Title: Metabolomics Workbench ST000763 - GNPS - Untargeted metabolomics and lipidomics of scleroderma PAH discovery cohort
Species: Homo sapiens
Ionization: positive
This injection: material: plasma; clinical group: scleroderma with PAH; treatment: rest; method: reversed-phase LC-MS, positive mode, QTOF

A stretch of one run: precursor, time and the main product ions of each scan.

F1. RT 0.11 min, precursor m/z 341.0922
strong (>30%): 341.0964
medium (5-30%): 158.9136 214.9574 228.0925 229.0378 296.8707 296.9120 296.9597
weak (<5%): 91.0578 152.9130 159.0008 165.0698 167.0866 236.9436 280.9783 296.8500

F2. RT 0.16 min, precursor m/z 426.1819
strong (>30%): 100.1082
medium (5-30%): 83.0825
weak (<5%): 336.8512

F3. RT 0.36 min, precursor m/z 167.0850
strong (>30%): 152.0552 165.0620
medium (5-30%): 141.0613 151.0471
weak (<5%): 104.9853 115.0453 115.0553 126.0443 128.0517 128.0612 139.0476 150.0271 150.0508 163.0483 164.0488 164.0613

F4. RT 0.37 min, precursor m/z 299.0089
strong (>30%): 135.0026 225.1054 271.1422 299.0059
medium (5-30%): 104.9966 180.0807 194.1027 197.1178 211.0855 211.1265 212.1265 217.0017
weak (<5%): 69.0399 96.9461 98.9232 157.0862 170.0912 186.9947 196.1027 217.0799 238.1198 239.1190 282.1162

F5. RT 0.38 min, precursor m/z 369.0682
strong (>30%): 287.0671
medium (5-30%): 204.9658 286.9724 369.0724
weak (<5%): 104.9959 118.9722 122.9629 136.9504 144.9273 186.9971 205.0851 268.9992 337.1101

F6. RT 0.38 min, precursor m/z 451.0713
strong (>30%): 287.0644 451.0758
medium (5-30%): 204.9696 286.9719 369.0677 390.9398
weak (<5%): 120.9651 122.9633 128.9533 144.9278 202.9706 284.9666 308.9301 308.9367 368.9379 368.9644 368.9929 391.0012

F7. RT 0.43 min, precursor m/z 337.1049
strong (>30%): 337.1061
medium (5-30%): 186.9941 238.1165 255.1342 277.0336
weak (<5%): 98.1002 104.9937 156.1352

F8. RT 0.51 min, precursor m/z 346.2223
strong (>30%): 346.2213
medium (5-30%): 98.9860 100.1124 113.0590 136.0757 174.9899 176.9861 198.0559 252.9963 284.0164 329.0041
weak (<5%): 58.0666 83.0871 99.0900 115.1246 118.0887 120.0765 151.0963 168.1041 180.0458 196.0473 214.0550 215.0166 250.9961 256.0326 302.0366 311.2191 329.0792

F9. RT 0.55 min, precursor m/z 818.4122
strong (>30%): 415.2110 432.2376
medium (5-30%): 119.0855 281.1379 387.1786 404.2054 818.4067
weak (<5%): 105.0702 135.0797 267.1224 295.1184 397.2048

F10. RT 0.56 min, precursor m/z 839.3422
strong (>30%): 453.1657
medium (5-30%): 425.1355 839.3297
weak (<5%): 409.1680 437.1944

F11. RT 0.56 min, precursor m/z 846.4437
strong (>30%): 415.2102 432.2370
medium (5-30%): 119.0862 281.1388 846.4396
weak (<5%): 135.0807 295.1180 397.1997

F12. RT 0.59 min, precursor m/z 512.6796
strong (>30%): 327.2021 415.2184 459.3275 477.3432
medium (5-30%): 81.0715 89.0645 97.0772 98.1003 100.1110 119.0884 124.9943 133.0818 177.1113 184.0687 415.1880 453.1339 453.1579 495.3426 495.3882
weak (<5%): 259.0576
